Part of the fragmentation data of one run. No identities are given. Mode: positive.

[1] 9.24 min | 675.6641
640.6284 100
360.3527 51
675.6650 20
658.6378 3

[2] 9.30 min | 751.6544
751.6586 100
59.0621 12
733.5389 6
365.1611 2

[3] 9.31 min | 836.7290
836.7228 100
563.4642 35
537.4460 23
549.4853 22
591.4976 16
565.4794 14
577.5165 13
819.6836 10
523.4713 9
551.5014 6
623.4918 6
491.4031 4
776.5666 4
184.0722 4
819.7221 3
535.4378 3
597.4904 3
819.6505 3
543.4301 3
599.5164 2
515.4218 2
819.7634 2
569.4621 2
653.6196 2
625.5260 2
621.4927 2
833.9927 2
521.4511 2

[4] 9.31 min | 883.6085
195.0357 100
883.6207 99
572.4693 69
574.4940 41
184.0755 27
571.4769 22
866.6856 22
598.4830 21
689.5785 19
573.4969 19
865.5800 17
185.0777 13
571.4516 13
573.4730 13
600.5053 12
866.7249 11
623.5002 10
689.6282 9
134.9814 8
624.5172 6
311.2509 6
825.6526 5
779.6122 5
177.0245 4
600.5380 4
597.4776 4
337.2772 3
275.1963 3

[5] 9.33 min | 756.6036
756.6032 100
696.5791 26
337.2466 11
355.2485 6
714.5921 6
184.0690 3
100.1221 1
355.2694 1

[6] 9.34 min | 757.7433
757.7401 100
697.5867 28
100.1133 25
337.2374 9
338.2433 7
696.5820 7
755.1779 5
184.0737 5
715.5930 3
83.0847 2
356.2599 2
355.2664 2
355.2454 2
399.3189 2
398.3028 1
397.2838 1
356.2455 1

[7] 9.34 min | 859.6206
195.0357 100
859.6132 73
841.6052 12
680.6268 4
116.9681 2
764.4835 2
764.5176 2

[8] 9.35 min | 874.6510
874.6507 100
680.6198 84
217.0183 42
857.7441 4
195.0375 2

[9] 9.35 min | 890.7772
855.7419 100
890.7741 72
599.5025 23
577.5165 20
573.4873 17
837.7328 7
261.2208 7
601.5198 5
591.4912 5
575.5035 4
590.4854 3
873.7500 3
603.5231 3
593.5052 3
592.5001 3

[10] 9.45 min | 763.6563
763.6649 100
576.5048 19
490.3946 8
604.5399 6
575.5050 6
466.3981 6
489.3947 5
464.3802 5
548.4728 5
468.4087 5
465.3934 5
574.4965 5
746.6318 4
463.3755 3
520.4387 3
492.4178 3
467.4086 3
491.4091 3
546.4596 2
522.4571 2
517.4230 2
518.4310 2
603.5347 2
184.0735 2
602.5265 2
547.4713 2
550.4844 2
681.6157 1

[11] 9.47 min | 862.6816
589.4820 100
845.7216 71
575.5016 67
563.4659 59
577.5193 38
565.4813 35
549.4833 23
623.5001 19
551.5007 18
541.4271 17
543.4416 16
603.5405 16
547.4683 16
591.4922 12
845.6750 12
517.4187 9
617.5009 8
827.7179 7
545.4598 7
597.5046 6
337.2742 5
601.5215 5
569.4648 5
804.6766 4
804.5560 4
195.0339 4
515.4030 4
621.4771 4

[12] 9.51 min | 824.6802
824.6713 100
601.5121 19
520.5013 10
806.7463 8
525.3934 8
527.4010 5
623.4982 4
527.4235 3
184.0737 3
502.4991 3
479.4117 3
264.2706 3
565.4901 2
603.5397 2
161.1349 2
551.5070 2
641.5955 2
502.4793 2
523.4028 1
765.6077 1
807.7062 1
575.4938 1
195.0327 1
764.5481 1
718.5980 1
807.6403 1
765.5787 1
551.4361 1

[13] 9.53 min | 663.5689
369.3516 100
663.5649 55
295.2289 32
277.2173 15
259.2383 6
551.3240 6
147.1165 5
495.2580 4
243.2118 4
287.2719 4
179.1420 3
607.4000 3
161.1304 2
439.2040 2
203.1791 2

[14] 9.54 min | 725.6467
452.3867 100
538.4914 89
542.4995 60
524.4578 54
59.0641 52
689.7095 45
708.6123 34
480.4165 28
566.5175 20

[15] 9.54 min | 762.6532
762.6561 100
575.5026 22
184.0739 16
577.5145 15
489.3926 14
603.5381 13
463.3766 12
369.3528 12
549.4900 9
495.4361 8
465.3931 6
517.4212 5
545.4542 5
519.4442 4
491.4137 4
547.4690 4
523.4747 4
521.4582 4
744.7239 4
760.2086 4
573.5007 3
467.4021 3
745.6130 3
551.5085 3
265.2571 2
745.6671 1
135.1201 1
161.1311 1

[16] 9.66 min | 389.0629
195.0356 100
116.9682 24
371.0550 20
389.0656 8
134.9781 3
152.9886 2

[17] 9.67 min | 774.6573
551.5062 100
501.3930 61
184.0739 51
239.2327 6
476.4852 6
757.6523 5

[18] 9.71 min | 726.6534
726.6530 100
453.3939 46
467.4113 25
537.4905 18
481.4236 11
495.4342 11
551.5042 11
439.3766 11
429.3641 7
165.0910 5
523.4633 5
509.4679 4
481.4445 4
509.4485 3
565.5217 3
551.4802 3
467.3594 3
239.2358 3
691.6270 2
593.5630 1

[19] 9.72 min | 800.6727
800.6714 100
577.5165 48
527.4061 15
501.3933 11
795.6443 4
184.0720 3
520.4908 2
606.0716 2
161.1350 1
798.1618 1
783.6443 1

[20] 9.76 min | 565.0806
371.0542 100
195.0346 30
329.0065 17
565.0762 14
310.9952 10
116.9680 5
268.9494 3
237.0889 3

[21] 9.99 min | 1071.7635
1071.7512 100
195.0361 80
849.6965 3
116.9693 3
877.6962 3
877.7492 2

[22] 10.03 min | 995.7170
650.5217 100
195.0363 88
649.5186 52
978.7697 17
696.5090 13
647.5085 7
311.2360 5
674.5202 4
992.5994 4
648.5122 4

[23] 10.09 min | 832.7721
535.4722 100
561.4876 63
573.4875 61
547.4730 31
559.4713 27
587.5027 26
533.4557 22
575.5015 20
815.7084 16
601.5183 10
537.4880 10
589.5158 6
549.4870 6
563.5025 4
545.4554 4
797.7068 3
263.2372 3
550.5569 3

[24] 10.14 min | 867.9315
549.4855 100
547.4728 87
521.4530 79
575.4991 78
523.4724 44
577.5099 38
603.5322 22
578.5257 13
550.4809 13
579.5167 9
580.5413 7
313.2697 7
551.4985 7
553.5236 7
247.2553 6
237.2269 4
526.2767 4
850.6956 4
265.2557 3
579.9672 3
319.2696 3
554.5104 3
552.5139 3
265.2495 3
809.5744 2
607.5649 2
603.5626 2

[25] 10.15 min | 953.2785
953.2690 100
371.1024 57
429.0846 56
355.0677 33
100.1131 31
758.5573 17
624.5005 16
648.5004 15
372.0989 15
446.1170 14
494.3982 14
356.0696 13
373.0962 13
357.0706 13
431.0816 13
863.5413 12
445.1337 12
445.1096 11
949.6594 10
759.5545 10
759.5826 9
758.5912 9
672.5160 9
670.4972 9
282.0516 8
430.0899 8
671.4807 8
184.0684 7

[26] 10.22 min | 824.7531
824.7487 100
550.4854 13
551.4906 10
524.4741 9
526.4801 9
579.5129 8
525.4799 7
578.5116 7
552.4928 7
549.4724 7
577.5110 6
527.4861 4
523.4725 4
548.4782 3
576.5007 3
522.4583 3
184.0754 2
581.5242 2
553.4893 2
553.5048 2
537.4914 1
495.4255 1
523.4391 1
494.4378 1
575.4943 1
605.5558 1
604.5345 1
555.5232 1

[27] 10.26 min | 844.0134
826.7999 100
546.5569 85
535.4772 77
509.4474 65
544.5376 60
184.0707 54
572.5663 49
549.4846 48
544.5110 34
785.5494 32
250.2542 27
563.4980 21
544.5692 20
537.4879 20
551.5218 14
549.5449 14
546.5429 14
206.1675 8
195.0367 8
549.5167 7

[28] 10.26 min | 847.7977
574.4903 100
550.4902 98
576.5057 86
549.4875 61
548.4756 55
573.4878 54
602.5222 48
575.5025 46
547.4722 30
830.7310 29
552.5072 22
601.5185 19
551.5024 12
578.5219 11
812.7165 6
604.5373 6
577.5182 5
845.0334 5
263.2376 4
313.2741 4
603.5310 2

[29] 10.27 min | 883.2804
883.2678 100
851.7006 31
579.8404 16
580.8184 15
611.8843 15
597.4927 11
580.8473 11
578.8234 11
610.8723 8
610.9178 8
864.8422 8
851.7322 7
600.4857 6
581.8305 6
563.4947 5
611.8600 4
578.7817 4
599.4866 3
579.8085 3
537.4797 3
612.8757 2
578.8068 2

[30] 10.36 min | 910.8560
589.5175 100
892.8439 69
893.7574 42
563.5035 28
611.5033 26
623.5021 26
591.5329 21
613.5186 20
577.5176 19
630.6174 17
637.5188 17
625.5187 15
612.6054 12
565.5172 12
828.7154 12
287.2364 7
651.5344 7
262.2529 6
601.5198 6
264.2689 6
339.2881 6
327.2884 5
269.2262 5
203.1789 5
313.2629 5
587.4988 4
337.2733 4
628.6014 4

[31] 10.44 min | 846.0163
546.5627 100
787.6145 80
369.3546 57
787.5803 48
574.4857 47
828.7955 45
184.0707 34
828.8458 31
787.6437 30
574.5869 28
548.4912 23
600.5007 21
547.4753 15
600.6086 13
575.4805 13
573.4948 13
571.4822 13
548.5820 13
828.7099 10
575.5059 9
564.5616 9
548.4580 8
546.5341 8
546.5834 8
147.1193 7
229.2002 5
843.0500 5
572.4813 4

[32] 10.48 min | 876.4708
602.5225 100
576.5068 95
578.5220 83
577.5150 63
575.5032 42
601.5188 37
603.5270 34
579.5247 24
604.5367 10
858.7623 9
859.7632 6
605.5406 3
263.2374 3
265.2525 2

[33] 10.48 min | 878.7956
878.7978 100
578.5125 18
579.5206 17
604.5276 16
580.5249 12
577.5092 11
605.5306 11
603.5239 10
581.5291 7
576.5070 5
861.7678 4
602.5216 4
606.5430 2
575.5004 1
607.5493 1
601.5186 1

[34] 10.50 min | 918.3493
613.8900 100
918.3492 78
612.8851 18
614.8975 17
611.8931 2

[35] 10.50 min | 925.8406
604.5384 100
578.5226 75
908.7770 67
603.5341 55
626.5223 53
577.5190 46
652.5373 31
624.5039 25
625.5179 24
628.5363 24
606.5532 12
651.5314 12
627.5321 11
623.5011 11
287.2371 9
313.2574 8
339.2896 7
605.5500 6
203.1791 6
602.5204 6
269.2268 6
890.7652 5
922.8301 5
288.2403 5
341.3058 5
340.2935 4
314.2586 4
601.5184 3

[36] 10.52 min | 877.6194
578.5172 100
577.5108 96
603.5251 87
579.5254 74
604.5291 69
576.5065 52
580.5283 50
602.5222 47
860.7629 21
575.5014 13
605.5418 10
601.5164 8
606.5462 8
842.7554 3
874.9720 2
264.2407 2
265.2477 2
859.7684 2

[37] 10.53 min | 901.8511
602.5201 100
604.5360 81
601.5176 78
603.5338 61
884.7764 58
600.5069 34
628.5381 25
578.5222 19
599.5032 17
627.5343 11
577.5192 11
866.7649 9
606.5516 8
576.5062 6
898.9070 6
339.2899 4
605.5512 4
263.2376 4
575.5026 4
265.2530 3
340.2938 3
630.5521 2

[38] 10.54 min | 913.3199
913.3205 100
609.8667 26
894.8600 23
608.8593 22
610.8708 22
611.8781 13
591.5339 9
612.8840 8
264.2698 4
614.6225 4
613.8890 4
625.5232 3
613.5195 2
602.5209 2
604.5321 2
601.5178 2
603.5327 2
607.8482 2
895.7736 2
630.6182 2
599.5043 1
592.5314 1
600.5107 1
615.5316 1
627.5316 1
895.8734 1
589.5237 1
632.6337 1

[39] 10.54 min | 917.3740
612.8856 100
613.8925 58
611.8774 9
614.8903 5

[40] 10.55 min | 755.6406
755.6488 100
59.0634 57

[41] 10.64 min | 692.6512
370.3560 100
371.3594 63
369.3523 42
675.5961 3
161.1319 2

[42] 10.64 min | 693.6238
371.3585 100
370.3560 86
693.6290 45
372.3611 35
369.3521 28
244.2128 4
676.6046 4
135.1172 2
161.1349 2
288.2770 2

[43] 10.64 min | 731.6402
731.6418 100
59.0629 26
184.0733 13
729.3102 6
278.2293 2

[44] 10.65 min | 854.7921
854.7958 100
580.5270 27
579.5211 21
581.5316 20
553.5097 15
554.5110 14
555.5150 9
578.5217 7
552.5047 5
551.4991 4
837.7847 2
608.5578 2
582.5434 2
852.0527 1
550.4940 1
607.5512 1
583.5403 1
266.2590 1
577.5074 1
609.5737 1

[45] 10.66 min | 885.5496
882.7604 100
603.5347 57
601.5125 10
605.5578 9
588.5336 8
600.4961 8
867.7572 8
629.5591 7
868.7710 6
578.5168 6
626.5049 5
868.8008 5
627.5173 3
604.5359 3
599.5079 3
882.9273 3
867.8076 3
849.7425 3
625.5267 2
603.5724 2
587.5137 2
587.5514 2
580.5356 2

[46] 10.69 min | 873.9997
576.5082 100
369.3553 76
575.5079 44
574.5882 44
578.5253 30
602.5316 28
600.4921 27
599.4980 27
576.6040 24
600.5176 23
856.7546 20
574.4838 18
577.5141 17
574.6156 16
856.8826 15
574.5037 15
601.5240 15
252.2727 14
573.5034 13
856.7003 10
602.6139 8
575.4799 7
243.2140 7
856.7772 6
264.2439 6
591.5391 6
856.8567 6
815.6902 6

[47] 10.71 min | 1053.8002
1053.8037 100
195.0359 86
116.9673 4

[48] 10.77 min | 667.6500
370.3555 100
369.3520 76
161.1322 3
147.1167 3
243.2107 2

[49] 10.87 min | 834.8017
561.5232 100
537.5246 63
563.5360 34
575.5052 27
535.5072 27
577.5190 21
817.7693 19
184.0762 16
589.5464 7
774.5836 6
605.5405 5
549.4939 4
547.4699 4
565.5626 4
589.5765 3
775.5171 3
651.5076 2
591.5687 2
551.4907 2
549.4702 2
537.4819 2

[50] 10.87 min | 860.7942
860.8037 100
563.5400 62
587.5381 54
561.5239 33
843.7797 21
575.5042 12
589.5541 12
601.5128 8
565.5522 6
603.5300 3
577.5245 3
537.5297 3
573.4809 2
565.5732 1
802.6838 1

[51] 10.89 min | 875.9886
576.5068 100
602.5232 76
578.5218 69
575.4990 38
577.5148 37
601.5099 33
858.7602 22
604.5288 18
576.6158 8
602.6172 7
574.5921 7
858.8575 7
840.7710 6
590.5463 5
630.5396 4
858.7358 4
588.5485 3
603.5239 3
313.2746 3
429.3719 3
590.5703 2

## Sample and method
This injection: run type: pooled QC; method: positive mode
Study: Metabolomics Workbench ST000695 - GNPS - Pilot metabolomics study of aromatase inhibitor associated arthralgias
